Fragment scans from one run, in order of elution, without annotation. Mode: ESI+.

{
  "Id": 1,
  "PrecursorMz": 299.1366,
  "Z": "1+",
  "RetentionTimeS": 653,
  "mass_to_charge": [197.0745,198.0995,210.2002,211.0758,212.1278,225.1573,226.1062,227.1935,229.2106,238.1644,239.1431,240.1513,241.2582,253.1609,254.1844,255.1834,256.1639,257.1743,258.2050,267.1768,269.2130,271.1771,272.1668,281.2256,282.1533,283.1790,284.1643,285.1931],
  "relInt": [26,76,26,46,73,64,131,67,26,67,192,236,37,59,146,173,69,167,30,32,50,1000,148,130,175,44,260,42]
}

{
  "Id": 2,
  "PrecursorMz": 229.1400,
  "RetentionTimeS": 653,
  "mass_to_charge": [111.1410,117.0919,129.0571,141.1386,144.1911,147.0825,151.1429,155.1610,159.1137,169.1897,170.1416,173.1210,174.0690,179.1478,183.1592,185.1715,186.0543,187.0665,188.2210,193.1410,197.1679,199.0473,201.2163,202.1354,211.1648,212.1303,212.9995,214.1470],
  "relInt": [49,21,341,39,15,395,18,19,31,33,14,25,11,19,69,51,14,70,13,97,111,36,72,16,1000,69,18,57]
}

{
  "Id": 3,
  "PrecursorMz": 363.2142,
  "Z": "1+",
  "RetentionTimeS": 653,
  "mass_to_charge": [121.0939,147.1166,171.1788,185.1016,187.1632,201.0891,209.1232,223.1470,225.1708,239.1939,241.1628,243.2087,249.2036,251.1438,253.2432,263.1743,267.2218,269.2436,279.2150,281.2216,285.2039,291.2816,297.2327,299.2426,309.2486,315.2551,327.2701,345.2692],
  "relInt": [109,40,39,29,32,34,37,58,49,44,80,30,79,79,30,51,259,149,82,152,66,201,205,47,587,73,1000,549]
}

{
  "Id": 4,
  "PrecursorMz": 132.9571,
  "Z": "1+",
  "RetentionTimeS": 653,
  "mass_to_charge": [87.0996,88.0548,88.9664,90.1094,91.0497,93.1115,101.0557,105.0540],
  "relInt": [71,65,638,34,42,38,512,1000]
}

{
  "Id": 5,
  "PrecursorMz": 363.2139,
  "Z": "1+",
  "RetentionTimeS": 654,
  "mass_to_charge": [121.1046,147.1785,175.1353,185.1645,187.1216,201.2076,209.1667,223.1855,225.2133,227.2752,231.1941,239.2316,243.2403,249.2189,251.2492,267.2763,269.2946,273.3142,279.2996,281.2595,285.3116,291.3083,297.2862,299.3083,309.2964,315.3068,327.3190,345.3024],
  "relInt": [111,37,30,28,43,38,39,50,48,29,34,37,41,80,80,276,149,30,71,147,68,164,200,64,601,77,1000,553]
}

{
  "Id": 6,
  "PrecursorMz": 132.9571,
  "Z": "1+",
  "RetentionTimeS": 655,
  "mass_to_charge": [87.1185,88.1009,88.9695,90.0471,91.0693,93.0811,101.0217,105.0965,106.1223,119.0378],
  "relInt": [59,54,489,24,44,29,405,1000,16,28]
}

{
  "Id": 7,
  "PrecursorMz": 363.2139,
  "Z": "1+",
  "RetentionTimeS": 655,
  "mass_to_charge": [121.1200,147.1254,163.2136,175.1595,201.1707,223.1724,225.1833,239.2137,241.2199,243.3031,249.2620,251.3183,263.2631,265.2599,267.2670,269.2612,273.3379,279.2201,281.2807,285.2744,291.2489,297.2922,299.2911,309.3039,315.2864,327.3123,335.2604,345.3466],
  "relInt": [116,36,35,36,35,65,49,54,82,37,102,72,47,42,303,154,38,96,155,75,180,223,57,661,85,1000,46,589]
}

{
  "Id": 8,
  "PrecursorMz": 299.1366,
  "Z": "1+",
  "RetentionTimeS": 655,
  "mass_to_charge": [197.1251,198.1319,211.1451,212.1159,225.1627,226.1702,227.1474,238.1967,239.1871,240.1933,241.2822,253.2224,254.1943,255.2261,256.1699,257.1964,258.1673,264.2750,267.2527,269.1782,270.2298,271.2071,272.2156,281.2503,282.1848,283.1931,284.1858,285.2508],
  "relInt": [19,62,66,68,61,122,50,61,185,220,26,51,173,168,84,178,21,21,36,32,26,1000,134,119,166,35,256,50]
}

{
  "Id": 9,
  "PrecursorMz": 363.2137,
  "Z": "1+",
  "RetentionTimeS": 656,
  "mass_to_charge": [121.1217,147.1402,175.1633,187.2234,201.2466,209.1684,223.1894,225.2094,241.2343,243.1879,251.2459,263.2465,267.2782,269.2847,273.2947,279.2907,281.2695,285.2642,291.2829,297.3210,299.2848,300.3705,309.3127,315.3438,327.3013,327.9235,335.2617,345.3237],
  "relInt": [117,44,32,34,36,48,76,50,82,44,90,46,322,170,37,88,189,69,194,242,69,78,685,82,1000,33,37,642]
}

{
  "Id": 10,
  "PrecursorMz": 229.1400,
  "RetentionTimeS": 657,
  "mass_to_charge": [111.1280,117.1511,129.0682,129.9011,133.1703,141.1372,144.1303,147.0653,155.1398,161.0378,169.2076,173.1387,175.1364,179.2288,183.1057,184.1905,185.1531,187.2184,193.1027,194.2054,197.1437,199.0755,200.2209,201.1819,202.2214,211.1590,212.2353,214.1799],
  "relInt": [53,14,378,20,11,30,14,465,20,23,30,31,12,11,33,12,28,53,121,26,115,27,13,80,19,1000,52,51]
}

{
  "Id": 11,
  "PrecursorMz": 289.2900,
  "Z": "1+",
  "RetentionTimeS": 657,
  "mass_to_charge": [109.0222,121.1610,125.0853,185.0993,187.1473,188.1252,201.2525,203.0767,204.1548,213.1302,215.2716,216.2141,218.2267,224.0906,225.1391,226.7841,229.2675,246.0970,247.0880,253.1743,256.9834,259.1679,260.2776,261.1958,272.2682,273.2004,281.9205,287.2820],
  "relInt": [556,175,224,184,229,187,561,235,232,808,413,306,254,264,532,698,416,414,469,644,389,854,281,1000,685,382,542,491]
}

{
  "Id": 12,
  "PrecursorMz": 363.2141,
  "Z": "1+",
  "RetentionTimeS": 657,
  "mass_to_charge": [121.1244,147.1478,171.1425,175.1191,201.1231,209.1749,223.2726,225.2105,239.2551,241.2110,243.2401,249.2466,251.2274,253.2175,263.2621,265.2642,267.2642,269.2819,279.2489,281.2877,291.2978,297.2710,299.3068,309.2935,315.3274,327.3334,335.2975,345.3423],
  "relInt": [119,44,38,36,32,40,53,56,37,77,36,86,89,32,58,32,291,138,81,151,168,223,60,572,81,1000,43,576]
}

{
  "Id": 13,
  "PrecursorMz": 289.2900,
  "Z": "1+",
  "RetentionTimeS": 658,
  "mass_to_charge": [88.1044,89.1137,102.1107,107.0897,213.0608,245.2773,247.2252,257.1825,261.1634,270.3327,272.2256,274.3140],
  "relInt": [1000,163,100,577,10,30,11,21,10,659,11,12]
}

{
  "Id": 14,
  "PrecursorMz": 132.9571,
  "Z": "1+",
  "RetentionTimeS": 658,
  "mass_to_charge": [89.0118,90.0454,101.0139,105.0999,106.0964,115.0362],
  "relInt": [539,14,358,1000,24,13]
}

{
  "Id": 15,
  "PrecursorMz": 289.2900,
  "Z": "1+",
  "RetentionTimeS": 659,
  "mass_to_charge": [88.1207,107.1309,243.1536,245.2773,272.0460],
  "relInt": [1000,452,11,25,16]
}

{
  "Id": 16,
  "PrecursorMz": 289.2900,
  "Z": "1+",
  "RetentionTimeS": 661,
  "mass_to_charge": [88.1200,103.1148,106.1412,107.1340,226.2704],
  "relInt": [401,14,1000,109,35]
}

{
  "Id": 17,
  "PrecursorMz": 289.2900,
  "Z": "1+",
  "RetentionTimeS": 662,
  "mass_to_charge": [88.0889,89.0840,102.1266,106.1132,107.1294,244.2906,271.3199,271.9517],
  "relInt": [409,52,213,1000,149,121,891,16]
}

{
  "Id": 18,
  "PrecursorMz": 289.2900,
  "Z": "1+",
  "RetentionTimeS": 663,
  "mass_to_charge": [85.1197,89.1025,102.1376,106.1232,107.1182,271.3409],
  "relInt": [17,46,202,1000,111,641]
}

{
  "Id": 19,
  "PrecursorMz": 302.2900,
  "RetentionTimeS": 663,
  "mass_to_charge": [90.0778,103.1238,104.0963,115.0818,129.1690,131.1149,132.1398,150.1205,155.1354,158.1543,159.1545,165.1736,173.1341,176.1772,183.1552,184.1995,189.2311,201.1674,202.1620,207.1921,219.1873,220.2601,225.2144,228.2532,246.2626,258.2481,283.7135,285.2227],
  "relInt": [23,54,156,18,19,92,429,34,35,61,20,26,83,40,149,17,17,690,271,56,26,27,33,61,122,20,20,1000]
}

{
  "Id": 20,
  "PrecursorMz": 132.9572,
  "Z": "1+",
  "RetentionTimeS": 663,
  "mass_to_charge": [87.1164,88.9964,90.0891,91.1058,101.0058,105.0789,106.0402,115.1244,119.0837],
  "relInt": [70,706,16,99,540,1000,18,11,16]
}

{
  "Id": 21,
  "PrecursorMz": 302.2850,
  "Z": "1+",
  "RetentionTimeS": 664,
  "mass_to_charge": [90.0691,99.1243,103.1202,104.1122,116.1135,127.1696,131.1060,132.1000,141.1795,150.0724,155.1226,157.2062,158.1755,159.1560,173.1463,176.1733,183.1889,184.2184,189.1625,201.1759,202.1605,207.1844,219.0877,220.1792,225.2559,228.2694,258.2634,285.2885],
  "relInt": [31,22,90,265,28,22,163,712,34,70,45,22,119,38,109,67,231,20,26,966,381,60,28,42,26,73,30,1000]
}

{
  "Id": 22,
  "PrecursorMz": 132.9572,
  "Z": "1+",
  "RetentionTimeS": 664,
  "mass_to_charge": [86.0904,87.0987,88.0998,88.9826,90.0203,91.1227,101.0571,105.0975,119.1253],
  "relInt": [17,82,44,661,27,71,611,1000,11]
}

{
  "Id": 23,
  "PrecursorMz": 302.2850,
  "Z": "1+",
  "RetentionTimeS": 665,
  "mass_to_charge": [90.0572,103.1196,104.1062,115.0962,116.1015,127.1517,129.1090,131.1250,132.1070,150.1252,155.1289,157.1968,158.2002,159.1765,173.1637,176.2042,183.1639,189.1047,201.1862,202.1562,207.1845,219.1404,220.2673,225.2610,228.2906,246.2860,258.2523,285.2774],
  "relInt": [24,103,253,39,21,18,27,198,832,61,33,19,104,43,118,98,205,19,1000,413,37,41,35,28,77,155,31,885]
}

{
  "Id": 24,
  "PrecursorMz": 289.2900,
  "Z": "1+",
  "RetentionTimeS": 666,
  "mass_to_charge": [88.0923,89.1048,103.1191,107.1406,245.2918,257.1646],
  "relInt": [1000,165,62,353,97,13]
}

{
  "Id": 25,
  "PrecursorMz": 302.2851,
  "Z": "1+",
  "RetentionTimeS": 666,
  "mass_to_charge": [90.1243,101.1302,104.0978,113.1165,122.1253,127.1105,131.1227,132.1254,150.1552,155.1508,157.0826,158.1717,159.2000,173.1523,176.2140,183.1602,189.2449,201.1813,202.1818,207.2417,219.1251,220.2680,225.2868,228.2885,246.2878,258.2549,285.2828,286.2789],
  "relInt": [36,19,308,14,19,21,210,855,76,57,20,136,26,130,104,208,19,1000,451,55,45,53,23,98,178,26,833,16]
}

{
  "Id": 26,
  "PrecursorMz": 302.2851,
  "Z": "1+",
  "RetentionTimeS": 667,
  "mass_to_charge": [90.0851,99.1045,103.1148,104.1013,115.1328,127.1532,129.1389,131.1384,132.1256,141.1434,150.1664,155.1814,157.1397,158.1538,173.1277,176.1766,183.1707,189.2287,201.1687,202.1880,207.2449,219.1930,220.2279,225.1711,228.2533,246.2722,258.3253,285.2762],
  "relInt": [36,26,142,326,32,23,20,202,872,35,77,47,21,125,119,94,226,21,1000,430,51,27,40,23,83,180,34,794]
}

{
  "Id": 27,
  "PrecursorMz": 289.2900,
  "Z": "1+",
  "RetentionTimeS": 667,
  "mass_to_charge": [102.1357,103.1305,106.1303,107.1372,271.3361,271.9445],
  "relInt": [189,12,1000,84,402,18]
}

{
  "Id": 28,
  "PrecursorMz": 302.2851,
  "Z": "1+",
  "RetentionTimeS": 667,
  "mass_to_charge": [90.0463,99.0708,103.0533,104.0587,115.0891,122.1239,129.1635,131.1162,132.0899,141.1298,150.0865,155.1397,158.1148,159.0681,165.1608,173.1284,176.1024,183.1081,201.1489,202.1263,207.1158,219.1370,220.1393,225.1187,228.1971,246.2434,258.2655,285.2402],
  "relInt": [42,24,111,283,41,26,31,209,856,42,84,49,123,30,28,122,104,202,1000,458,40,37,55,34,109,159,32,744]
}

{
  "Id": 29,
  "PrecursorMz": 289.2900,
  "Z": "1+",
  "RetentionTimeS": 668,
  "mass_to_charge": [88.1227,106.1366],
  "relInt": [371,1000]
}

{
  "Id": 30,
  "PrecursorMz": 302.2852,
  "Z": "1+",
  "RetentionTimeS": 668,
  "mass_to_charge": [90.0798,103.1036,104.0957,115.1545,116.1240,122.1642,129.1612,131.1321,132.1161,150.1120,155.1922,157.1758,158.1795,159.1734,165.2077,173.1603,176.1691,183.1601,189.1403,201.1819,202.1535,207.1901,219.1903,220.2001,225.2224,246.2760,258.1962,285.2737],
  "relInt": [40,114,259,38,28,19,25,201,868,81,57,20,116,34,16,115,86,234,16,1000,464,29,44,49,38,168,32,673]
}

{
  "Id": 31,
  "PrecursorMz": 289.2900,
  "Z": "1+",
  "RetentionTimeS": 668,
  "mass_to_charge": [88.1252,102.1252,106.1352,107.1340,271.3234],
  "relInt": [401,199,1000,95,431]
}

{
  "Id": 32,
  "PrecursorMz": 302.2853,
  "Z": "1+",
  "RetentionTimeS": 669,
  "mass_to_charge": [89.0904,103.0864,104.1143,115.1122,116.1587,122.0939,129.0956,131.1177,132.1269,141.0851,150.1161,155.1613,158.1537,159.1319,173.1544,176.1548,183.1666,184.0870,201.1694,202.1764,207.1870,219.1912,220.2204,225.2167,228.2663,246.2786,258.2932,285.2860],
  "relInt": [19,105,318,33,20,23,24,207,877,37,69,32,135,35,128,100,233,17,1000,449,31,27,45,26,99,181,28,600]
}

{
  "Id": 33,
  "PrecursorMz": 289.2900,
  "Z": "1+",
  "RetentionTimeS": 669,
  "mass_to_charge": [88.1009,89.1122,102.1303,106.1238,107.0967,245.2947,270.3088,271.3388],
  "relInt": [228,20,110,548,58,17,1000,304]
}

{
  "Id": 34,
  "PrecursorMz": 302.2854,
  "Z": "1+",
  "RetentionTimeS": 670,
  "mass_to_charge": [99.1216,101.0869,103.1375,104.1283,115.0922,122.1212,129.0970,130.1441,131.1595,132.1211,141.1555,150.1214,155.1619,158.1608,165.1930,170.2155,173.1689,176.2038,183.1811,201.1626,202.1479,207.2053,219.2730,220.2199,225.2306,228.2752,246.3119,285.2930],
  "relInt": [15,17,107,303,35,15,21,14,182,823,36,69,51,116,17,16,110,95,207,1000,418,28,33,44,15,88,150,531]
}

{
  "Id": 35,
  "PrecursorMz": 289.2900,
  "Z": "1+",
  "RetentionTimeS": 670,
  "mass_to_charge": [102.1240,106.1292,107.1400],
  "relInt": [216,1000,67]
}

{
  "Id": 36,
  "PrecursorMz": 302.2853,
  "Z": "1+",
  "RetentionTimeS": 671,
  "mass_to_charge": [90.1109,99.1057,103.1160,104.1232,115.0811,122.1212,129.1069,130.1481,131.1379,132.1336,150.1458,155.1548,157.1420,158.1529,159.1308,173.1549,176.1764,183.1556,201.1710,202.1642,207.1952,219.2550,220.2155,225.2494,228.2523,246.3067,258.2804,285.3045],
  "relInt": [49,26,120,310,37,21,30,17,217,896,65,52,17,140,37,142,105,230,1000,461,28,36,46,21,97,168,33,554]
}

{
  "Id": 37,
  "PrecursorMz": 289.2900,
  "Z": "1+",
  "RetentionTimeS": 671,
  "mass_to_charge": [89.1090,118.1347,131.1149,136.1783,163.1390,166.9740,184.1803,188.2420,189.1122,201.1672,202.1642,206.1424,209.0843,215.2627,217.0901,222.1055,242.2879,249.2063,253.2778,257.2526,259.1506,260.1560,261.2623,268.2801,271.9898],
  "relInt": [1000,138,24,33,22,33,21,91,130,96,54,40,78,37,22,23,44,23,23,332,67,79,119,46,516]
}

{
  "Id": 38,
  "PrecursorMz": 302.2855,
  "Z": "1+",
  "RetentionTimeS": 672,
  "mass_to_charge": [75.0553,90.0842,97.0957,103.1210,104.1065,115.0831,122.1636,131.1094,132.1449,141.0896,145.1863,150.1437,155.1471,158.1606,165.1843,173.1487,176.1584,183.1783,184.1917,201.1565,202.1517,207.1962,219.1854,220.1885,228.2525,258.3256,285.2794],
  "relInt": [12,39,11,101,325,36,17,212,815,38,10,64,39,123,20,134,83,226,28,1000,398,20,34,59,103,30,417]
}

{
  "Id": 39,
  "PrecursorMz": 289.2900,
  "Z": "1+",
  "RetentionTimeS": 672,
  "mass_to_charge": [89.1002,102.1281,103.1399,106.1192,107.1120,245.2855,271.3391],
  "relInt": [31,247,13,1000,86,26,489]
}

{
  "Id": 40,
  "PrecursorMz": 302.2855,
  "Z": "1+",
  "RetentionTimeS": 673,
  "mass_to_charge": [89.1062,90.0553,99.0890,101.0966,103.1058,104.0676,122.0608,129.1576,131.1115,132.0880,150.1033,155.1068,157.1273,158.1671,159.1395,173.1482,176.1485,183.1510,184.1981,201.1340,202.0977,207.2047,219.1821,220.2514,228.2692,246.2248,258.2320,285.2519],
  "relInt": [15,46,19,24,98,320,14,23,193,798,74,49,16,124,36,120,79,199,17,1000,417,22,37,44,88,168,23,364]
}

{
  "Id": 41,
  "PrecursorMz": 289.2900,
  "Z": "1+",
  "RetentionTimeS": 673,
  "mass_to_charge": [88.1159,89.1145,107.1401,118.1037,202.2411,243.3047,257.1988],
  "relInt": [1000,61,154,11,23,11,21]
}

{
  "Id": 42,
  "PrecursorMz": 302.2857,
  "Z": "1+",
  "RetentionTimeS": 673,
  "mass_to_charge": [90.0584,103.1217,104.1130,115.1152,116.1150,129.0787,131.1275,132.1052,141.1073,150.1108,155.1793,158.1760,159.1203,170.2221,173.1887,176.1279,183.1367,184.1131,201.1650,202.1593,207.1510,219.0956,220.2014,228.2534,246.2674,258.2672,284.3501,285.2591],
  "relInt": [42,116,296,31,24,27,211,816,38,60,48,110,33,27,139,106,202,22,1000,411,29,38,34,67,169,24,66,384]
}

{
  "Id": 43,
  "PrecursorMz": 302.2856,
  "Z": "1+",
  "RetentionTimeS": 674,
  "mass_to_charge": [90.1215,99.0954,103.0892,104.1018,115.1025,116.0963,127.1169,131.1118,132.0837,141.1653,150.1001,155.1010,157.0602,158.1240,159.0864,170.1834,173.0995,176.1291,183.1225,184.1508,201.1453,202.1326,219.2005,220.1823,228.2123,246.2754,258.1986,285.2331],
  "relInt": [35,24,110,288,37,33,20,220,832,42,75,47,24,129,33,31,115,92,213,23,1000,418,30,46,88,169,27,334]
}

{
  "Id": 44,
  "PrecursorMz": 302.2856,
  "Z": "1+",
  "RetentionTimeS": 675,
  "mass_to_charge": [89.1253,90.0922,97.0544,99.1057,103.1340,104.1168,115.1489,116.1342,122.1061,127.0434,129.0889,131.1648,132.1147,150.1140,155.1763,157.1213,158.1479,173.1725,176.1619,183.1617,184.1383,201.1729,202.1618,219.1931,220.1940,228.2516,246.2813,285.2422],
  "relInt": [16,38,13,17,118,298,32,23,19,20,22,213,925,79,55,15,121,109,72,216,19,1000,395,30,46,112,178,288]
}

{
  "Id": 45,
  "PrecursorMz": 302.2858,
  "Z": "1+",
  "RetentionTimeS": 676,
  "mass_to_charge": [90.0827,99.1205,103.1109,104.1104,116.1552,129.1021,131.1375,132.1217,141.1746,150.1089,155.1416,157.1910,158.2018,159.1436,170.2184,173.1770,176.1569,183.1757,184.1661,201.1731,202.1698,207.2621,219.1580,220.1940,228.2455,246.2971,258.2689,285.2691],
  "relInt": [47,22,109,324,24,34,232,882,47,74,44,20,141,26,29,139,101,230,28,1000,401,20,31,48,100,178,29,249]
}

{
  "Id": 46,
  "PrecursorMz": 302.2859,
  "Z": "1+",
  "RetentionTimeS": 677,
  "mass_to_charge": [75.0519,90.1083,97.1311,103.1273,104.1117,129.1313,131.1400,132.1373,150.1457,155.1603,157.1274,158.1751,173.1615,176.1792,183.1726,184.1428,199.1986,201.1694,202.1668,207.2539,219.1826,225.2267,228.2583,240.2775,246.2730,258.3079,284.3159,285.2627],
  "relInt": [14,48,12,128,338,30,239,950,77,49,14,153,148,112,222,28,10,1000,431,18,32,13,73,15,193,29,43,221]
}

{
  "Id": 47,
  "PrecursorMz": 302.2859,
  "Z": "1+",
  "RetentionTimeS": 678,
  "mass_to_charge": [90.0628,99.0900,103.1021,104.0996,115.0895,116.1063,127.1530,129.1738,131.1063,132.0900,141.1165,150.1105,155.0790,158.1412,159.1852,170.1796,173.1533,176.1324,183.1572,201.1343,202.1390,219.1467,220.2360,228.2390,246.2787,258.2406,284.3488,285.2427],
  "relInt": [42,24,156,346,37,34,23,28,256,979,43,84,51,160,37,29,124,104,224,1000,454,48,44,104,173,34,39,169]
}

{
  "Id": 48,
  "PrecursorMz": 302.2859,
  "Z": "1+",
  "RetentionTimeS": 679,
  "mass_to_charge": [99.1073,103.0712,104.0653,115.0699,116.1386,127.1097,129.0635,131.1100,132.1064,141.0768,150.0988,155.0987,158.1231,159.0681,170.1578,173.1237,176.1360,183.1098,184.1062,201.1457,202.1281,219.1646,220.1938,228.2113,246.2533,258.2455,284.2981,285.2184],
  "relInt": [19,142,313,33,22,22,27,240,1000,41,90,36,141,32,32,102,108,189,20,847,392,33,33,84,180,30,60,86]
}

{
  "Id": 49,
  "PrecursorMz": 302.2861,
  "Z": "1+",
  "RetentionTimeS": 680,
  "mass_to_charge": [75.0572,90.0810,103.1102,104.1038,115.1277,122.0727,131.1053,132.0928,141.1567,150.0987,155.1391,157.0903,158.1322,159.1273,170.1820,173.1182,176.1777,183.1752,184.2388,201.1510,202.1364,219.1777,220.2242,228.2329,246.2438,258.2068,284.3142,285.2526],
  "relInt": [19,33,141,354,27,23,255,1000,30,84,36,22,172,28,29,115,110,166,18,810,333,33,32,66,161,33,60,56]
}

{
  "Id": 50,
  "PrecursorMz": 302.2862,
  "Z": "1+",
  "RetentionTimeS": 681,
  "mass_to_charge": [90.1105,103.1058,104.0937,116.1378,122.1403,129.1740,130.1699,131.1454,132.1130,150.1279,155.1325,158.1809,163.9171,173.1460,176.1913,183.1261,184.1972,201.1826,202.1931,214.2735,220.2004,228.2647,240.2917,246.2873,258.2511,259.2085,271.1258,285.2537],
  "relInt": [37,152,361,35,27,24,17,271,1000,87,49,169,11,99,141,188,13,807,370,30,39,76,23,147,53,18,20,57]
}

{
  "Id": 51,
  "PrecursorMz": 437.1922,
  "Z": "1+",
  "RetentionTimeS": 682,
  "mass_to_charge": [159.0944,169.1279,231.1668,243.2092,259.1645,261.2881,303.2082,304.2060,377.3440,379.3763,380.9341,391.2947,392.2765,393.2156,400.4000,401.3629,405.1802,407.2603,408.2524,409.4013,419.3365,420.4130],
  "relInt": [15,11,10,34,23,10,1000,62,52,15,11,22,12,13,11,15,65,101,11,17,98,13]
}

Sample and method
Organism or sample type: Homo sapiens
Instrument: LTQ Orbitrap Velos (Thermo Scientific)
Preparation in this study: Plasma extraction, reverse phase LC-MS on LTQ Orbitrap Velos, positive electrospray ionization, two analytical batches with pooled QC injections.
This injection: material: maternal plasma
Title: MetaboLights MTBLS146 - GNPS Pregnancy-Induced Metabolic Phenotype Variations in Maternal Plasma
